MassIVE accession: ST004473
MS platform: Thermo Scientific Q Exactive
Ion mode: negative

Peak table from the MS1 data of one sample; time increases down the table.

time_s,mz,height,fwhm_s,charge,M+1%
242,371.208,2.1e5,5,-,-
242,125.097,2.1e5,4,-,-
242,329.198,2.1e5,6,-,-
242,209.155,1.9e5,5,-,-
242,315.254,1.8e5,4,-,-
242,141.092,1.8e5,5,-,-
242,257.140,1.5e6,4,1,15
242,265.075,1.4e6,5,-,-
242,299.150,1.0e6,4,1,19
242,507.273,9.9e5,5,1,25
242,123.045,9.1e5,6,-,-
242,285.135,6.9e5,5,-,-
242,255.124,6.9e5,5,-,-
242,301.130,6.8e5,6,-,-
242,143.071,6.8e5,32,-,-
242,335.163,6.7e5,4,1,19
242,201.113,6.6e5,4,-,-
242,271.155,6.3e5,4,-,-
242,297.171,6.1e5,4,-,-
242,315.146,6.0e5,6,-,-
242,313.166,5.5e5,5,-,-
242,249.127,5.5e5,4,-,-
242,283.119,5.3e5,5,-,-
242,738.509,5.1e5,7,-,-
242,229.072,5.0e5,9,-,-
242,241.031,5.0e5,5,-,-
242,269.140,4.7e5,4,-,-
242,199.061,4.2e5,6,-,-
242,275.114,4.0e5,18,-,-
242,311.127,4.0e5,5,-,-
242,271.192,3.9e5,3,-,-
242,307.096,3.9e5,4,-,-
242,313.131,3.9e5,6,-,-
242,379.153,3.8e5,4,-,-
242,293.080,3.7e5,5,-,-
242,341.161,3.6e5,4,-,-
242,766.541,3.6e5,4,1,46
242,293.117,3.4e5,4,-,-
242,225.077,3.4e5,6,-,-
242,319.132,3.3e5,4,-,-
242,892.607,3.2e5,4,1,55
242,311.151,3.2e5,5,-,-
242,275.150,3.1e5,6,-,-
242,301.166,3.1e5,5,-,-
242,357.229,3.1e5,4,-,-
242,343.213,3.0e5,4,-,-
242,868.563,3.0e5,9,1,50
242,317.125,3.0e5,9,-,-
242,345.156,2.9e5,10,-,-
242,225.114,2.9e5,4,-,-
242,395.148,2.8e5,5,-,-
242,155.072,2.8e5,7,-,-
242,351.122,2.7e5,5,-,-
242,211.098,2.7e5,5,-,-
242,291.137,2.7e5,4,-,-
242,343.140,2.6e5,6,-,-
242,325.167,2.6e5,5,-,-
242,307.132,2.5e5,4,-,-
242,331.177,2.5e5,5,-,-
242,321.111,2.4e5,4,-,-
242,285.207,2.4e5,4,-,-
242,289.122,2.3e5,5,-,-
242,371.172,2.2e5,6,-,-
242,349.179,2.2e5,4,-,-
242,317.161,2.2e5,4,-,-
242,369.193,2.2e5,4,-,-
242,365.137,2.1e5,5,-,-
242,864.532,2.0e5,7,1,55
242,325.130,2.0e5,5,-,-
242,373.188,2.0e5,6,-,-
242,351.158,1.9e5,4,-,-
242,385.224,1.9e5,3,-,-
242,225.150,1.9e5,5,-,-
242,303.145,1.9e5,5,-,-
242,840.533,1.3e6,8,1,46
242,145.087,1.3e6,4,-,-
242,231.088,1.3e6,11,1,13
242,185.118,1.2e6,5,1,12
242,864.576,1.1e6,4,1,54
242,283.155,1.1e6,4,1,16
242,817.536,1.1e6,9,1,75
242,227.093,1.1e6,4,1,11
242,227.129,1.1e6,4,1,15
242,239.129,9.3e5,4,1,14
242,245.103,9.1e5,11,-,-
242,868.608,8.8e5,5,1,55
242,762.509,8.5e5,5,1,49
242,185.082,7.8e5,6,-,-
242,197.082,7.7e5,5,-,-
242,241.108,7.7e5,5,-,-
242,233.103,7.3e5,5,-,-
242,187.061,6.7e5,10,-,-
242,211.134,6.6e5,4,-,-
242,285.171,6.3e5,4,-,-
242,277.122,5.8e5,4,-,-
242,297.135,5.6e5,5,-,-
242,239.093,5.1e5,6,-,-
242,229.181,5.1e5,4,-,-
242,315.182,4.8e5,5,-,-
242,153.092,4.7e5,5,-,-
242,279.101,4.6e5,4,-,-
242,201.077,4.6e5,11,-,-
242,169.087,4.1e5,6,-,-
242,383.317,4.0e5,3,-,-
242,199.098,3.9e5,14,-,-
242,183.066,3.8e5,10,-,-
242,295.096,3.7e5,4,-,-
242,325.106,3.7e5,6,-,-
242,125.061,3.6e5,7,-,-
242,357.156,3.5e5,6,-,-
242,303.109,3.2e5,9,-,-
242,171.066,3.1e5,11,-,-
242,265.085,2.9e5,5,-,-
242,281.140,2.9e5,5,-,-
242,146.025,2.9e5,86,-,-
242,253.108,2.8e5,5,-,-
242,183.103,2.6e5,5,-,-
242,355.177,2.5e5,5,-,-
242,369.169,2.5e5,4,-,-
242,311.187,2.4e5,5,-,-
242,321.148,2.4e5,4,-,-
242,315.109,2.3e5,11,-,-
242,127.077,2.2e5,12,-,-
242,327.218,2.2e5,5,-,-
242,358.297,2.2e5,5,-,-
242,267.090,2.1e5,5,-,-
242,385.296,1.9e5,4,-,-
242,401.183,1.9e5,5,-,-
242,349.142,1.8e5,5,-,-
243,127.040,1.4e6,24,-,-
243,369.301,7.9e5,4,1,28
243,97.066,6.7e5,6,-,-
243,333.112,6.1e5,5,1,19
243,335.127,5.7e5,4,1,20
243,217.072,3.3e5,16,-,-
243,411.348,3.3e5,4,-,-
243,251.069,2.9e5,5,-,-
243,339.086,2.7e5,5,-,-
243,245.140,2.2e5,5,-,-
243,281.080,2.1e5,7,-,-
243,203.093,4.2e5,6,-,-
243,136.077,4.1e5,4,-,-
243,267.064,2.6e5,5,-,-
243,844.566,9.1e5,10,1,59
243,816.576,7.4e5,8,1,52
243,334.252,5.6e5,6,1,23
243,101.061,5.5e5,42,-,-
243,328.485,3.6e5,6,-,-
243,739.512,2.4e5,6,-,-
243,85.030,1.9e5,13,-,-
243,145.051,3.1e5,22,-,-
244,159.066,4.5e5,11,-,-
244,329.483,3.6e5,7,-,-
244,355.985,2.9e5,7,-,-
244,117.056,2.5e5,16,-,-
244,143.035,2.3e5,13,-,-
244,83.050,2.2e5,22,-,-
244,313.100,5.6e5,5,-,-
244,269.080,3.5e5,8,-,-
244,315.097,2.4e5,4,-,-
245,145.014,4.8e5,13,-,-
245,330.482,3.6e5,5,-,-
245,331.480,2.0e5,23,-,-
245,71.014,1.2e6,18,-,-
247,426.186,4.1e5,11,1,27
247,219.176,2.7e5,63,-,-
247,847.565,1.8e5,10,-,-
248,792.533,1.4e6,8,1,47
248,181.062,2.7e5,13,-,-
248,820.567,2.6e5,9,1,59
248,119.017,2.5e5,42,-,-
249,94.981,2.1e5,31,-,-
249,406.436,4.7e5,5,1,28
249,409.178,2.2e5,13,-,-
249,121.041,2.1e5,12,-,-
249,480.118,6.0e5,29,1,29
249,977.276,1.9e5,12,-,-
250,444.141,6.4e5,26,-,-
250,405.913,4.7e5,7,1,27
250,405.855,2.2e5,8,-,-
250,406.421,4.1e5,5,-,-
250,885.296,3.0e5,11,1,71
250,532.128,2.8e5,32,-,-
250,533.121,9.0e5,34,1,30
250,478.121,8.6e5,29,1,32
250,849.319,7.4e5,10,1,59
250,406.429,6.1e5,8,1,26
250,218.104,2.8e5,32,-,-
250,974.275,2.0e5,25,1,66
250,978.271,1.9e5,10,1,53
250,141.017,1.4e6,38,-,-
250,405.906,6.1e5,5,1,28
250,378.132,4.6e5,12,1,28
250,116.973,3.7e5,81,-,-
250,976.273,3.1e5,10,-,-
250,445.144,2.0e5,9,-,-
250,406.487,2.0e5,3,-,-
253,179.038,2.9e5,46,-,-
263,106.041,2.5e5,2,-,-
264,406.421,2.3e5,8,-,-
265,406.436,2.6e5,8,1,27
266,106.041,4.0e5,1,-,-
266,586.125,4.2e5,32,-,-
266,405.899,2.4e5,8,-,-
269,584.128,2.7e5,32,-,-
269,531.124,9.5e5,33,-,-
269,535.118,3.1e5,33,-,-
285,330.919,2.8e5,104,-,-
313,171.103,9.5e5,23,-,-
325,127.017,2.2e5,16,-,-
353,514.285,4.6e5,38,-,-
354,885.551,2.1e5,42,-,-
358,127.077,2.1e5,44,-,-
360,127.017,2.4e5,40,-,-
367,429.651,2.1e5,6,-,-
368,641.665,2.5e5,2,-,-
375,730.003,2.6e5,12,-,-
383,409.321,2.7e5,49,-,-
385,515.327,3.0e5,27,-,-
385,803.337,2.0e5,21,-,-
385,785.669,2.3e5,33,-,-
385,588.660,1.9e5,3,-,-
391,497.660,6.1e5,94,-,-
391,516.659,4.3e5,63,-,-
391,692.671,2.3e5,57,1,31
391,514.661,2.0e5,11,-,-
392,496.994,4.0e5,83,1,19
392,694.668,5.0e5,92,-,-
392,127.017,2.6e5,42,-,-
392,782.341,2.3e5,9,-,-
392,659.998,2.1e5,43,-,-
392,766.671,2.1e5,19,-,-
393,873.341,2.1e5,7,-,-
393,551.994,4.1e5,85,-,-
393,783.673,3.5e5,31,-,-
393,697.996,2.0e5,6,-,-
394,840.004,3.1e5,69,-,-
394,801.340,2.5e5,58,-,-
394,697.330,2.4e5,21,-,-
394,640.999,2.5e5,32,-,-
394,447.319,2.3e5,29,-,-
396,640.333,2.2e5,5,-,-
396,499.657,7.2e5,94,-,-
397,694.002,4.5e5,52,-,-
397,552.660,3.6e5,76,-,-
397,659.332,2.5e5,10,-,-
397,658.667,2.2e5,22,-,-
398,800.674,2.6e5,14,-,-
398,587.330,2.0e5,23,-,-
398,693.337,3.5e5,76,-,-
398,481.323,3.2e5,59,-,-
398,766.005,2.1e5,28,-,-
400,802.006,2.7e5,14,-,-
400,444.656,4.1e5,79,-,-
400,642.996,2.2e5,23,-,-
401,800.008,2.0e5,9,-,-
401,446.653,3.4e5,73,-,-
401,658.001,2.0e5,26,-,-
402,837.341,4.4e5,60,-,-
402,445.988,4.4e5,44,-,-
402,482.655,2.0e5,37,-,-
402,946.010,1.9e5,8,-,-
402,837.009,3.2e5,26,-,-
402,605.663,2.0e5,25,-,-
403,804.003,2.1e5,9,-,-
404,498.325,8.2e5,91,-,-
404,784.338,3.2e5,32,-,-
405,498.991,8.0e5,109,-,-
405,695.334,5.0e5,61,-,-
405,426.989,4.8e5,73,-,-
405,443.991,3.3e5,51,-,-
406,553.326,3.4e5,22,-,-
406,550.663,2.5e5,21,-,-
407,500.322,5.7e5,61,-,-
407,500.988,4.0e5,64,-,-
407,836.010,4.2e5,103,-,-
407,464.321,2.4e5,10,-,-
407,425.657,2.2e5,37,-,-
407,513.996,3.2e5,77,-,-
408,461.659,1.9e5,29,-,-
408,838.007,6.4e5,95,-,-
408,696.665,3.4e5,56,-,-
408,553.991,2.5e5,30,-,-
408,445.322,4.8e5,52,-,-
409,501.654,2.3e5,24,-,-
410,554.657,2.0e5,13,-,-
411,241.031,2.6e5,12,-,-
411,806.499,3.7e5,5,-,-
411,810.530,3.1e5,5,1,52
411,834.530,3.0e5,5,1,45
411,504.310,2.0e5,4,-,-
411,885.550,1.9e5,4,1,53
412,582.378,4.6e5,4,-,-
412,544.318,4.4e5,4,1,26
412,226.013,2.9e5,5,-,-
412,526.295,2.5e5,4,-,-
412,296.617,2.5e5,4,2,41
412,488.248,2.4e5,3,-,-
412,697.358,2.2e5,4,-,-
412,476.279,6.9e5,4,1,27
412,642.330,2.6e5,13,-,-
412,496.248,2.6e5,4,-,-
412,192.067,2.4e5,7,-,-
412,508.340,4.2e5,4,1,31
412,528.309,3.4e5,4,1,29
412,410.201,2.1e5,3,-,-
412,949.531,2.0e5,4,-,-
412,732.000,1.9e5,23,-,-
412,933.535,1.9e5,4,1,68
413,619.290,1.5e6,4,1,37
413,524.300,1.3e6,5,1,28
413,514.285,1.3e6,4,1,30
413,478.295,5.4e5,4,1,28
413,571.290,3.9e5,4,1,34
413,462.287,3.2e5,4,-,-
413,305.161,2.7e5,4,-,-
413,528.286,2.3e5,3,-,-
413,604.319,3.2e5,4,1,56
413,463.655,3.1e5,3,-,-
413,409.237,3.1e5,3,-,-
413,457.237,2.1e5,3,-,-
413,697.997,2.0e5,8,-,-
413,490.490,7.6e5,111,-,-
413,496.269,4.6e5,5,-,-
413,462.324,2.7e5,35,-,-
413,568.268,2.7e5,5,-,-
413,405.993,2.3e5,39,-,-
413,545.490,1.9e5,10,-,-
413,488.493,6.1e5,78,-,-
413,299.223,3.1e5,5,-,-
413,408.655,2.8e5,2,-,-
413,274.483,2.6e5,55,-,-
413,229.108,2.4e5,28,-,-
414,91.967,9.0e5,93,-,-
414,100.004,3.7e5,6,-,-
414,479.992,2.8e5,37,-,-
414,72.963,2.0e5,30,-,-
414,127.944,9.1e5,79,-,-
414,178.051,5.7e5,6,-,-
414,276.480,4.4e5,58,-,-
414,352.989,4.2e5,102,-,-
414,380.489,3.2e5,62,-,-
414,518.656,2.5e5,23,-,-
414,70.965,2.4e5,19,-,-
414,408.988,7.8e5,92,-,-
414,491.489,5.2e5,103,-,-
414,252.974,5.2e5,71,-,-
415,199.970,1.0e6,121,-,-
415,434.491,4.2e5,79,-,-
415,570.994,2.0e5,41,-,-
415,172.098,2.0e5,9,-,-
415,517.990,6.5e5,96,1,35
415,285.208,5.4e5,7,1,20
415,146.967,4.2e5,106,-,-
415,480.658,3.5e5,70,-,-
415,277.479,3.0e5,19,-,-
415,410.652,2.7e5,10,-,-
415,543.493,2.7e5,18,-,-
415,835.344,2.5e5,8,-,-
415,544.492,2.4e5,19,-,-
415,542.495,2.3e5,35,-,-
415,439.484,2.3e5,68,-,-
415,660.664,1.9e5,31,-,-
415,108.920,1.5e6,91,-,-
415,357.982,1.1e6,112,-,-
415,382.487,9.2e5,104,-,-
415,353.988,7.3e5,98,-,-
415,302.982,7.1e5,58,-,-
415,384.484,6.9e5,70,-,-
415,410.985,6.7e5,97,-,-
415,437.487,6.3e5,79,-,-
415,438.485,4.9e5,60,-,-
415,428.320,4.3e5,8,-,-
415,517.324,4.0e5,73,-,-
415,785.003,3.5e5,7,-,-
415,291.210,3.5e5,11,-,-
415,492.487,3.4e5,76,-,-
415,839.339,3.3e5,6,-,-
415,326.488,2.8e5,7,-,-
415,479.326,2.1e5,34,-,-
415,598.494,2.1e5,12,1,50
416,409.987,1.5e6,92,-,-
416,106.923,1.5e6,95,-,-
416,246.983,1.4e6,98,-,-
416,460.993,1.1e6,104,-,-
416,407.990,1.1e6,84,-,-
416,411.984,9.1e5,79,-,-
416,381.488,7.2e5,76,-,-
416,489.491,7.2e5,107,-,-
416,275.481,4.7e5,58,-,-
416,332.479,4.4e5,112,-,-
416,428.986,3.3e5,7,-,-
416,426.323,3.2e5,87,-,-
416,481.989,2.9e5,70,-,-
416,458.996,2.8e5,40,-,-
416,304.979,2.6e5,34,-,-
416,623.997,2.4e5,17,1,56
416,406.991,2.4e5,58,-,-
416,496.328,2.1e5,22,-,-
416,587.995,2.1e5,22,-,-
